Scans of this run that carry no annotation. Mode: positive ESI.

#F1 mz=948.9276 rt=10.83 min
strong (>30%): 631.568 633.581 930.845 945.867
medium (5-30%): 88.113 601.516 603.534 605.553 629.553 657.582
weak (<5%): 59.063 575.503 577.526 580.546 604.529 604.566 645.583 646.587 647.596 648.607 659.596 672.604 913.837 928.828 945.711 946.833

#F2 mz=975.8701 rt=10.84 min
strong (>30%): 88.112 631.564 930.851 945.864 948.792 948.891
medium (5-30%): 89.115 601.521 603.537 605.558 629.552 633.584 657.587 873.782 913.828 948.723
weak (<5%): 872.766 872.797 874.794

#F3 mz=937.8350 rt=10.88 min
strong (>30%): 871.775 935.807
medium (5-30%): 88.113
weak (<5%): 89.116 579.538 592.575 601.521

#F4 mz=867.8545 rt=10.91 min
strong (>30%): 579.534 580.537
medium (5-30%): 369.353
weak (<5%): 642.617 865.050

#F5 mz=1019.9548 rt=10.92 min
strong (>30%): 369.352 961.823 1019.954
medium (5-30%): 950.831
weak (<5%): 161.131 580.536 651.608 731.675 737.696 867.809 944.806 950.910 962.807

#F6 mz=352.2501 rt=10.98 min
strong (>30%): 74.098
medium (5-30%): 59.052
weak (<5%): 57.036 87.044 88.113 97.067 101.060 115.076 117.092 149.022 159.064 173.081 175.133 203.128 233.173 261.173 279.097 289.205 291.205 335.207 335.239

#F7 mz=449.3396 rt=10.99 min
strong (>30%): 59.063 352.243 352.358 449.341
weak (<5%): 102.127 171.146 173.114 175.131 233.182 279.088 279.101 291.221 309.225 310.209 335.206 352.141 366.211 389.186

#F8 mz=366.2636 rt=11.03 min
strong (>30%): 88.112 301.142
medium (5-30%): 366.265
weak (<5%): 149.023

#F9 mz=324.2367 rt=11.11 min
strong (>30%): 149.023
medium (5-30%): 59.051 87.046 101.061 115.074 121.031 173.113 205.085 279.164 289.207 307.214 313.165 313.280
weak (<5%): 57.037 57.076 69.071 97.064 127.093 141.064 141.103 141.116 144.983 184.100 205.105 245.231 307.192 313.135 313.210

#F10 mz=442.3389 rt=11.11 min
strong (>30%): 429.373
medium (5-30%): 165.090 425.314 442.335
weak (<5%): 59.052 117.092 149.097 159.113 163.110 175.111 175.130 177.092 191.106 201.125 205.121 219.138 233.174 271.193 307.207 324.226 324.326 337.220 369.354 401.341 429.210 429.238 429.267 429.318

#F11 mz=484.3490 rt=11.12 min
strong (>30%): 429.372
medium (5-30%): 165.090 425.315 442.337
weak (<5%): 101.059 175.127 177.089 191.110 205.116 219.139 233.165 233.173 275.200 291.222 313.274 324.206 324.245 324.320 337.219 401.347 411.379 428.017 429.232 429.315 467.306 467.320 467.338 484.349

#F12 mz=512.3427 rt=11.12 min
strong (>30%): 429.372
medium (5-30%): 165.090 425.310 425.329 429.201 429.248 442.332 467.319 484.352 512.339
weak (<5%): 101.059 133.085 163.109 177.090 191.109 205.117 233.176 256.255 301.151 302.155 324.320 327.216 341.239 359.315 442.356 484.248 484.297 484.321

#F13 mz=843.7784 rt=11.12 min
strong (>30%): 369.350 429.372 843.774
medium (5-30%): 425.307 442.335 484.351 656.633
weak (<5%): 147.113 161.132 215.175 325.048 371.348 411.357 429.225 439.373 467.409 484.316 484.460 512.338 512.417 512.503 609.380 656.368 656.402 656.478 656.522 656.579 841.143

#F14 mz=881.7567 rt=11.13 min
strong (>30%): 843.776 881.758
medium (5-30%): 369.348 429.372
weak (<5%): 425.308 442.330 484.340 512.351 512.510 552.509 579.535 580.536 591.367 599.503 607.563 608.562 656.623 843.579

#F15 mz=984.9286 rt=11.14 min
strong (>30%): 599.502 687.630 881.762 899.803 920.863
medium (5-30%): 577.523 607.568 619.568 621.580 647.598 685.605 689.642 843.784 894.850 967.867
weak (<5%): 549.495 563.507 579.535 591.539 593.550 601.519 605.557 633.587 649.607 661.614 675.628 881.845 949.865

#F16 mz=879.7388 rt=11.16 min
strong (>30%): 869.796 879.747
medium (5-30%): 397.382 565.556 577.518 591.570 864.839
weak (<5%): 445.242 445.368 563.544 578.523 579.538 580.539 581.544 597.485 605.550 606.554 847.791 847.822

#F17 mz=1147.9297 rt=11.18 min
strong (>30%): 951.840 1147.929
medium (5-30%): 895.819 946.874 979.815
weak (<5%): 468.357 631.466 647.599 649.609 673.612 685.554 701.550 703.562 869.801 879.735 1076.851

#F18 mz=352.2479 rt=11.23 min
strong (>30%): 74.097 149.023
medium (5-30%): 181.982 205.015 206.990 352.249
weak (<5%): 59.052 59.064 87.044 88.112 101.061 115.076 117.094 145.123 158.962 163.974 167.032 205.100 205.982 206.007 335.172

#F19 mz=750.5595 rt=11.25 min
strong (>30%): 478.391 579.534 750.559
medium (5-30%): 492.405 694.542
weak (<5%): 88.114 253.252 366.263 369.354 371.400 380.273 380.295 397.379 407.255 694.636

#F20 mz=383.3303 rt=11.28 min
strong (>30%): 149.023 301.141 383.331
weak (<5%): 81.070 102.128 121.028 135.116

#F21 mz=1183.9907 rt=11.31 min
strong (>30%): 429.374 981.835 1001.925 1184.006
medium (5-30%): 445.367 960.900
weak (<5%): 307.303 430.378 503.422 575.507 602.515 603.538 604.548 659.602 661.611 663.628 687.633 701.647 702.647 883.754 884.786 981.589 981.964 1125.940 1134.803

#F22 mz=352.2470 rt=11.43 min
strong (>30%): 74.098 301.142
medium (5-30%): 337.212
weak (<5%): 59.051 87.045 115.075

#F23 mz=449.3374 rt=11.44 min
strong (>30%): 149.023
medium (5-30%): 59.063 167.034 391.285
weak (<5%): 121.029 279.156 449.337

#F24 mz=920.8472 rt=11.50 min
strong (>30%): 579.536 623.578 920.849
medium (5-30%): 369.352 647.577 694.540
weak (<5%): 367.336 407.254 621.615 649.588

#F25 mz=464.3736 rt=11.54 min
strong (>30%): 74.097 464.374
medium (5-30%): 431.089
weak (<5%): 88.112 149.024 167.058 171.136 186.152 359.030 361.019 361.033 429.355 447.101 447.127 447.212 447.333 447.500

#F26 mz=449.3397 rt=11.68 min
strong (>30%): 59.063 413.266 449.338
medium (5-30%): 301.141

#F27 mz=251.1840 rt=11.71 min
strong (>30%): 59.052 149.023
medium (5-30%): 57.039 57.070 80.953 117.087 121.027 149.056 177.052 233.113 236.057
weak (<5%): 57.034 60.086 84.080 102.128 107.964 117.097 123.073 125.085 129.061 149.068 149.106 175.142 193.143 205.129 205.145 208.985 223.982

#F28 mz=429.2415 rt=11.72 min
strong (>30%): 149.022 165.090 429.238
medium (5-30%): 57.072 137.095 149.097 163.110 175.131 177.054 177.089 191.105 205.121 219.140 233.116 251.183 401.347
weak (<5%): 135.080 139.072 149.060 177.123 179.106 187.113 201.128 215.141 233.152 251.139 411.349 411.381

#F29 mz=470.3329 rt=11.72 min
strong (>30%): 429.236 429.371 470.330
medium (5-30%): 165.089 175.129 233.173 429.322 453.300
weak (<5%): 59.051 87.046 117.089 149.025 149.096 163.111 177.092 191.103 203.127 205.123 219.136 233.114 251.119 251.190 261.179 369.353 371.160 385.170 425.312 429.120

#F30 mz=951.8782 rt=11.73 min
strong (>30%): 951.872
medium (5-30%): 429.239 429.370 453.306 470.332
weak (<5%): 165.090 175.131 203.128 233.167 251.142 301.136 369.350 470.233 470.278 650.602 651.587 651.612 652.611 863.531

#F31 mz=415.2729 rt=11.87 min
strong (>30%): 366.263 415.271
medium (5-30%): 119.085 279.093
weak (<5%): 88.110 135.080 226.993 302.140 303.150 315.133 321.301 355.104 357.145 366.199 366.339 366.369 369.217 398.277 398.315

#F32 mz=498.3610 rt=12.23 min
strong (>30%): 413.267 454.302
medium (5-30%): 203.126
weak (<5%): 59.050 87.045 101.061 115.076 173.117 175.133 217.143 231.159 233.176 261.170 289.200 301.141 347.243 390.985 408.993 409.280 416.274 437.270 437.330 438.122 453.301 454.442 463.327 481.305 481.348

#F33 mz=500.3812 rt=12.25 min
strong (>30%): 324.329 483.353 500.380
medium (5-30%): 59.051 117.093 175.133 233.177 289.200 307.212 324.205 324.234
weak (<5%): 102.128 149.023 173.116 199.074 203.128 205.085 231.162 271.189 271.240 279.183 291.215 307.179 309.232 324.065 324.158 349.256 465.308

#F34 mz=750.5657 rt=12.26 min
strong (>30%): 500.382 750.561
medium (5-30%): 88.113 324.327 483.353
weak (<5%): 175.132 193.144 233.176 251.185 279.181 291.219 307.174 307.213 309.234 324.211 324.237 367.266 407.308 425.305 483.297 483.442 500.141 500.192 500.252 690.851 709.370 715.596 732.487

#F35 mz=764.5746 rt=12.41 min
strong (>30%): 389.252 579.536 764.570
weak (<5%): 102.128 220.969 301.143 302.976 372.232 372.314 388.018 389.014 413.268 547.477 575.505 642.909 663.452 704.859 705.483

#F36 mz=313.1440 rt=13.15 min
strong (>30%): 149.023
medium (5-30%): 91.055 205.087
weak (<5%): 57.071 71.087 95.086 121.029 173.129 193.155 207.185 239.074 257.246 270.080 271.234 277.216 278.097

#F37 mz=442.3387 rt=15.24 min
strong (>30%): 175.136 233.174 425.308 440.305 442.339
medium (5-30%): 59.051 117.093 173.112 203.122 231.151 251.179 347.237 405.292 423.254 440.273
weak (<5%): 203.137 221.136 231.164 249.160 271.184 289.197 291.206 291.225 309.230 423.281 440.237

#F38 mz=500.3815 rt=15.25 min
strong (>30%): 175.133 233.173 425.317 442.331 483.356 500.376
medium (5-30%): 59.052 117.092 173.117 291.217 440.283 440.312 440.335 442.348 483.395
weak (<5%): 57.036 227.128 251.187 271.194 291.232 307.210 309.225 347.239 357.151 405.327 440.249 442.247 483.320

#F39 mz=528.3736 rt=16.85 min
strong (>30%): 175.133 425.316 483.357 500.377 528.378
medium (5-30%): 59.054 157.111 203.130 231.158 233.177 291.221 309.231 369.356 425.298 440.291 440.318 442.338 453.295 453.308 470.325 470.344 511.349 511.367
weak (<5%): 261.170 319.211 382.895 483.399 500.421

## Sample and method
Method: QTOF positive mode
Run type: pooled QC
Title: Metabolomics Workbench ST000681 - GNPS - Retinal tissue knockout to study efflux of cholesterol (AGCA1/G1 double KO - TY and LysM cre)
